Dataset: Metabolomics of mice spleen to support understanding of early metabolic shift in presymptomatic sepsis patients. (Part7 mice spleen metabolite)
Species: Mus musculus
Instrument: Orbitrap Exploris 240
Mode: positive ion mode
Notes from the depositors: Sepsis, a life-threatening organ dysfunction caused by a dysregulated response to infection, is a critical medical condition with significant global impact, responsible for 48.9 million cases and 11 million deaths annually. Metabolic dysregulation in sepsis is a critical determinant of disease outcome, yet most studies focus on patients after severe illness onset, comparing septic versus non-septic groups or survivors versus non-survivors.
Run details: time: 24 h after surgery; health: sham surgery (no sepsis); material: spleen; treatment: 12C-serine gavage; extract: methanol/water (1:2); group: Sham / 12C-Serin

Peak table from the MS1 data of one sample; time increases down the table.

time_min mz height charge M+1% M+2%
6.01 274.212 2.3e5 - - -
6.01 347.054 1.5e5 - - -
6.01 304.187 1.4e5 - - -
6.01 371.266 1.2e5 - - -
6.01 685.614 1.2e5 - - -
6.03 439.224 1.2e6 2 46 -
6.03 694.734 8.3e5 3 102 -
6.03 521.553 2.4e5 - - -
6.03 302.207 2.0e5 - - -
6.03 521.302 1.8e5 - - -
6.03 708.404 1.8e5 - - -
6.03 576.678 1.6e5 - - -
6.04 744.087 3.4e5 3 129 -
6.04 296.158 2.5e5 - - -
6.04 221.095 2.3e5 - - -
6.04 692.378 1.6e5 - - -
6.04 391.730 1.2e5 - - -
6.04 373.244 1.2e5 - - -
6.05 257.093 6.8e5 - - -
6.05 292.133 5.9e5 - - -
6.05 313.186 3.4e5 - - -
6.05 654.357 3.2e5 1 34 -
6.05 218.085 3.2e5 - - -
6.05 677.328 2.8e5 2 54 -
6.05 104.053 2.8e5 - - -
6.05 310.140 2.2e5 - - -
6.05 189.106 1.6e5 - - -
6.05 441.241 1.6e5 - - -
6.05 661.359 1.4e5 - - -
6.05 452.285 1.4e5 - - -
6.05 330.212 1.3e5 - - -
6.05 208.133 1.3e5 - - -
6.06 341.206 1.1e6 2 31 -
6.06 295.165 9.2e5 - - -
6.06 516.777 9.2e5 2 53 -
6.06 275.100 5.1e5 - - -
6.06 410.227 5.1e5 2 42 -
6.06 596.775 4.8e5 2 63 -
6.06 282.120 3.0e5 - - -
6.06 456.766 2.5e5 2 40 -
6.06 377.714 1.6e5 - - -
6.06 347.145 1.4e5 - - -
6.06 398.719 1.4e5 - - -
6.06 499.785 1.1e5 - - -
6.06 629.870 1.1e5 - - -
6.06 641.360 1.1e5 - - -
6.07 633.360 3.6e5 3 135 -
6.07 166.086 2.7e5 - - -
6.07 350.171 2.5e5 - - -
6.07 260.160 2.3e5 - - -
6.07 694.376 2.3e5 2 56 -
6.07 407.266 1.9e5 - - -
6.07 817.947 1.9e5 2 98 -
6.07 435.271 1.7e5 - - -
6.07 376.724 1.5e5 - - -
6.07 189.123 1.2e5 - - -
6.07 686.360 1.1e5 2 60 -
6.08 700.068 6.1e5 3 110 -
6.08 302.219 5.9e5 - - -
6.08 302.111 5.2e5 - - -
6.08 263.103 3.0e5 - - -
6.08 638.031 2.9e5 3 107 -
6.08 675.726 2.4e5 - - -
6.08 525.553 1.7e5 - - -
6.08 413.240 1.4e5 - - -
6.08 607.379 1.1e5 - - -
6.09 372.190 1.1e6 2 40 -
6.09 300.199 3.1e5 2 26 -
6.09 584.304 2.1e5 - - -
6.09 371.229 1.3e5 - - -
6.09 460.217 1.3e5 - - -
6.10 630.863 1.1e6 2 68 -
6.10 420.911 1.0e6 3 70 -
6.10 213.160 5.9e5 - - -
6.10 378.202 5.3e5 1 21 -
6.10 613.298 4.9e5 - - -
6.10 532.254 4.8e5 2 55 -
6.10 413.222 4.3e5 - - -
6.10 354.200 4.0e5 - - -
6.10 603.574 3.8e5 - - -
6.10 603.323 3.2e5 2 69 -
6.10 599.391 2.6e5 - - -
6.10 314.207 2.5e5 - - -
6.10 758.408 2.2e5 3 123 -
6.10 318.148 2.0e5 - - -
6.10 419.753 1.9e5 - - -
6.10 597.329 1.9e5 2 72 -
6.10 804.096 1.6e5 3 134 -
6.10 157.083 1.5e5 - - -
6.10 449.262 1.2e5 - - -
6.11 294.145 1.1e6 1 14 -
6.11 699.405 5.8e5 3 106 -
6.11 525.057 4.4e5 - - -
6.11 359.265 4.1e5 - - -
6.11 892.518 4.0e5 - - -
6.11 247.165 3.6e5 - - -
6.11 892.317 2.9e5 - - -
6.11 743.933 2.9e5 - - -
6.11 135.102 2.9e5 - - -
6.11 261.144 2.3e5 - - -
6.11 388.254 2.3e5 - - -
6.11 117.091 2.0e5 - - -
6.11 744.266 1.9e5 - - -
6.11 498.742 1.6e5 - - -
6.11 277.118 1.6e5 - - -
6.11 664.658 1.3e5 - - -
6.12 678.346 1.2e6 1 35 10
6.12 223.108 6.1e5 - - -
6.12 313.186 3.4e5 - - -
6.12 666.382 3.2e5 3 102 -
6.12 113.096 3.1e5 - - -
6.12 222.149 3.0e5 - - -
6.12 892.719 2.9e5 - - -
6.12 743.765 2.8e5 3 90 -
6.12 524.806 2.8e5 2 68 -
6.12 375.214 2.7e5 - - -
6.12 158.118 2.5e5 - - -
6.12 892.919 2.2e5 - - -
6.12 902.517 2.0e5 - - -
6.12 502.289 1.4e5 - - -
6.12 177.112 1.4e5 - - -
6.12 115.075 1.3e5 - - -
6.12 95.086 1.3e5 - - -
6.12 892.116 1.2e5 1 79 -
6.14 225.121 8.4e5 - - -
6.14 276.134 3.8e5 - - -
6.14 310.140 3.4e5 - - -
6.14 69.070 1.8e5 - - -
6.14 515.330 1.5e5 - - -
6.14 419.244 1.3e5 - - -
6.14 171.113 1.2e5 - - -
6.15 581.839 1.2e6 2 59 -
6.15 284.101 5.7e5 - - -
6.15 314.181 4.5e5 - - -
6.15 579.275 4.2e5 - - -
6.15 297.154 3.8e5 - - -
6.15 132.102 3.6e5 - - -
6.15 414.236 3.4e5 3 65 -
6.15 602.333 3.0e5 - - -
6.15 640.840 2.5e5 - - -
6.15 507.244 2.5e5 - - -
6.16 374.169 1.3e6 1 18 -
6.16 580.824 9.0e5 - - -
6.16 580.573 7.9e5 2 58 -
6.16 773.761 7.8e5 3 120 -
6.16 387.272 6.3e5 - - -
6.16 253.152 5.4e5 - - -
6.16 227.079 5.2e5 - - -
6.16 295.165 4.7e5 - - -
6.16 714.452 4.7e5 - - -
6.16 441.227 3.3e5 - - -
6.16 916.730 3.2e5 - - -
6.16 130.086 3.1e5 - - -
6.16 581.325 2.8e5 - - -
6.16 916.930 2.2e5 - - -
6.16 72.081 1.9e5 - - -
6.16 282.170 1.9e5 - - -
6.16 661.336 1.9e5 - - -
6.16 251.137 1.9e5 - - -
6.16 305.022 1.7e5 - - -
6.16 916.531 1.3e5 - - -
6.17 754.754 1.2e6 3 106 -
6.17 566.317 1.1e6 2 84 -
6.17 199.058 6.8e5 1 10 -
6.17 570.072 4.9e5 - - -
6.17 584.327 3.6e5 - - -
6.17 567.070 3.4e5 - - -
6.17 759.426 2.3e5 3 112 -
6.17 312.153 2.2e5 - - -
6.17 373.245 2.1e5 - - -
6.17 507.267 2.0e5 2 57 -
6.17 356.247 1.7e5 - - -
6.17 778.767 1.7e5 - - -
6.17 336.179 1.6e5 - - -
6.17 290.171 1.5e5 - - -
6.17 179.128 1.4e5 - - -
6.17 693.726 1.1e5 - - -
6.17 201.123 1.0e5 - - -
6.18 429.234 1.2e6 - - -
6.18 117.055 1.2e6 - - -
6.18 192.069 6.7e5 - - -
6.18 144.066 6.2e5 - - -
6.18 324.156 4.8e5 - - -
6.18 426.235 4.7e5 - - -
6.18 214.051 3.7e5 - - -
6.18 498.240 3.5e5 - - -
6.18 906.495 3.4e5 3 155 -
6.18 392.714 3.0e5 2 47 -
6.18 468.269 2.7e5 - - -
6.18 680.124 2.0e5 2 121 -
6.18 150.058 2.0e5 - - -
6.18 156.180 1.6e5 - - -
6.18 570.573 1.4e5 - - -
6.19 166.086 1.2e6 - - -
6.19 289.116 7.5e5 - - -
6.19 446.232 6.5e5 - - -
6.19 259.105 5.7e5 - - -
6.19 680.374 3.9e5 - - -
6.19 209.138 3.6e5 - - -
6.19 648.026 2.5e5 3 93 -
6.19 185.128 2.4e5 - - -
6.19 414.214 2.0e5 - - -
6.20 294.145 9.7e5 - - -
6.20 168.099 7.8e5 - - -
6.20 274.176 5.4e5 1 16 -
6.20 316.127 5.0e5 - - -
6.20 649.347 4.9e5 3 87 -
6.20 401.203 2.9e5 - - -
6.20 282.142 2.7e5 - - -
6.20 243.134 2.6e5 - - -
6.20 450.235 2.4e5 - - -
6.20 326.169 2.4e5 - - -
6.20 304.187 2.3e5 - - -
6.20 375.223 1.8e5 - - -
6.20 572.314 1.5e5 - - -
6.20 208.133 1.1e5 - - -
6.21 379.877 1.1e6 3 56 -
6.21 534.290 9.1e5 3 74 -
6.21 265.122 7.2e5 - - -
6.21 800.932 6.4e5 2 73 -
6.21 501.972 5.4e5 3 80 -
6.21 431.706 4.1e5 - - -
6.21 580.303 3.4e5 2 54 -
6.21 599.390 2.9e5 - - -
6.21 596.272 2.9e5 - - -
6.21 300.700 1.8e5 - - -
6.22 233.150 8.7e5 - - -
6.22 246.170 3.5e5 - - -
6.22 561.788 3.2e5 2 63 -
6.22 374.239 2.5e5 - - -
6.22 357.212 2.0e5 - - -
6.22 906.724 1.2e5 - - -
6.24 396.706 1.1e6 2 60 -
6.24 507.724 5.6e5 2 52 -
6.24 763.086 4.5e5 3 114 -
6.24 572.562 3.5e5 2 74 -
6.24 572.813 2.9e5 - - -
6.24 867.099 2.9e5 - - -
6.24 866.898 2.6e5 - - -
6.24 755.939 2.1e5 - - -
6.24 463.724 2.1e5 - - -
6.24 722.415 1.7e5 - - -
6.24 722.583 1.6e5 - - -
6.24 389.239 1.4e5 - - -
6.24 705.739 1.1e5 - - -
6.25 553.823 6.7e5 2 41 -
6.25 553.572 6.3e5 2 77 -
6.25 485.771 3.9e5 2 54 -
6.25 641.756 3.8e5 2 65 -
6.25 625.788 3.6e5 2 67 -
6.25 650.363 3.4e5 3 78 -
6.25 866.699 3.0e5 - - -
6.25 500.356 2.7e5 - - -
6.25 343.198 1.7e5 - - -
6.25 332.218 1.6e5 - - -
6.25 607.078 1.3e5 - - -
6.25 867.300 1.3e5 - - -
6.25 725.663 1.1e5 - - -
6.26 700.070 1.1e6 3 116 -
6.26 277.118 6.9e5 - - -
6.26 295.129 6.5e5 - - -
6.26 261.127 6.5e5 - - -
6.26 296.158 5.4e5 - - -
6.26 417.528 3.2e5 3 68 -
6.26 372.187 2.7e5 - - -
6.26 185.128 2.6e5 - - -
6.26 525.554 2.4e5 - - -
6.26 525.304 1.9e5 - - -
6.26 560.321 1.7e5 - - -
6.26 187.144 1.6e5 - - -
6.26 606.827 1.5e5 2 116 -
6.26 593.339 1.1e5 - - -
6.27 523.293 9.4e5 2 56 -
6.27 492.779 7.4e5 2 60 -
6.27 538.962 6.8e5 3 85 -
6.27 762.091 5.4e5 3 128 -
6.27 566.076 4.0e5 - - -
6.27 408.685 3.6e5 2 60 -
6.27 761.439 3.0e5 3 113 -
6.27 565.825 2.7e5 2 75 -
6.27 470.782 2.5e5 - - -
6.27 804.444 2.5e5 2 108 -
6.27 807.939 2.4e5 - - -
6.27 572.071 2.3e5 - - -
6.27 297.144 2.1e5 - - -
6.27 754.097 2.0e5 3 121 -
6.27 527.282 1.7e5 - - -
6.27 705.077 1.7e5 3 69 -
6.28 757.420 8.3e5 3 113 -
6.28 263.139 7.5e5 1 16 -
6.28 520.252 3.6e5 3 80 -
6.28 209.138 3.2e5 - - -
6.28 555.314 3.1e5 - - -
6.28 568.316 2.4e5 - - -
6.28 438.714 2.3e5 - - -
6.28 779.873 2.2e5 - - -
6.28 729.081 2.1e5 3 157 -
6.28 632.581 1.7e5 - - -
6.28 891.312 1.3e5 - - -
6.28 423.260 1.1e5 - - -
6.28 515.355 1.0e5 - - -
6.29 518.557 4.3e5 - - -
6.29 643.300 4.1e5 2 83 -
6.29 561.320 4.0e5 2 85 -
6.29 275.160 3.2e5 - - -
6.29 315.132 2.9e5 - - -
6.29 659.269 2.6e5 - - -
6.29 496.572 2.6e5 - - -
6.29 641.603 2.2e5 2 99 -
6.29 548.634 2.1e5 3 90 -
6.29 744.354 1.7e5 - - -
6.29 397.244 1.3e5 - - -
6.30 507.912 6.1e5 3 100 -
6.30 358.207 5.9e5 - - -
6.30 761.364 3.7e5 2 78 -
6.30 441.788 3.4e5 2 47 -
6.30 527.355 3.4e5 3 153 -
6.30 777.333 3.3e5 2 77 -
6.30 330.212 2.2e5 - - -
6.30 519.226 2.0e5 - - -
6.30 786.767 1.7e5 - - -
6.31 700.839 1.2e6 2 72 -
6.31 324.190 9.6e5 1 12 -
6.31 213.160 7.2e5 - - -
6.31 477.251 5.9e5 - - -
6.31 658.690 5.1e5 3 104 -
6.31 227.175 3.4e5 - - -
6.31 743.790 3.2e5 - - -
6.31 520.964 3.1e5 3 85 -
6.31 355.204 1.6e5 - - -
6.31 645.357 1.4e5 - - -
6.31 548.269 1.4e5 - - -
6.32 72.081 1.1e6 - - -
6.32 267.134 1.0e6 - - -
6.32 380.218 1.0e6 - - -
6.32 330.143 9.6e5 - - -
6.32 381.729 8.8e5 2 38 -
6.32 496.276 6.5e5 3 81 -
6.32 664.859 5.9e5 2 112 -
6.32 492.298 5.2e5 2 60 -
6.32 331.095 4.5e5 - - -
6.32 909.228 4.3e5 - - -
6.32 132.102 4.2e5 - - -
6.32 727.384 3.1e5 - - -
6.32 239.137 3.1e5 - - -
6.32 232.168 2.8e5 - - -
6.32 467.225 2.7e5 - - -
6.32 338.148 2.5e5 - - -
6.32 766.110 2.5e5 3 143 -
6.32 575.085 2.4e5 - - -
6.32 169.086 2.4e5 - - -
6.32 187.108 2.3e5 - - -
6.32 289.116 2.0e5 - - -
6.32 532.290 1.5e5 - - -
6.32 187.096 1.3e5 - - -
6.32 204.123 1.2e5 - - -
6.33 259.105 1.2e6 - - -
6.33 452.730 1.1e6 2 47 -
6.33 665.109 7.9e5 2 49 -
6.33 527.892 7.8e5 - - -
6.33 443.883 7.3e5 3 90 -
6.33 295.165 7.1e5 - - -
6.33 673.094 6.8e5 2 49 -
6.33 486.569 6.5e5 3 63 -
6.33 729.350 5.8e5 2 70 -
6.33 528.093 5.6e5 - - -
6.33 672.842 5.3e5 2 88 -
6.33 269.095 4.7e5 - - -
6.33 665.321 4.5e5 2 78 -
6.33 781.771 3.9e5 3 94 -
6.33 908.979 3.9e5 2 108 -
6.33 528.294 3.1e5 - - -
6.33 73.291 2.8e5 - - -
6.33 727.584 2.8e5 - - -
6.33 836.415 2.8e5 2 95 -
6.33 678.589 2.7e5 - - -
6.33 678.339 2.6e5 2 81 -
6.33 574.835 2.4e5 - - -
6.33 727.184 2.0e5 - - -
6.33 538.676 1.6e5 - - -
6.33 586.830 1.5e5 - - -
6.33 670.604 1.5e5 - - -
6.33 690.711 1.4e5 - - -
6.33 468.104 1.4e5 - - -
6.33 109.065 1.1e5 - - -
6.35 557.946 1.2e6 3 90 -
6.35 681.121 9.3e5 2 111 -
6.35 574.641 5.9e5 3 88 -
6.35 353.722 4.2e5 - - -
6.35 292.129 4.1e5 - - -
6.35 908.160 4.0e5 - - -
6.35 183.102 3.7e5 - - -
6.35 397.261 3.4e5 - - -
6.35 199.144 2.5e5 - - -
6.35 172.133 2.2e5 - - -
6.35 652.805 1.3e5 - - -
6.36 663.118 1.1e6 2 53 -
6.36 517.269 7.2e5 2 47 -
6.36 546.267 4.2e5 - - -
6.36 693.831 3.9e5 2 69 -
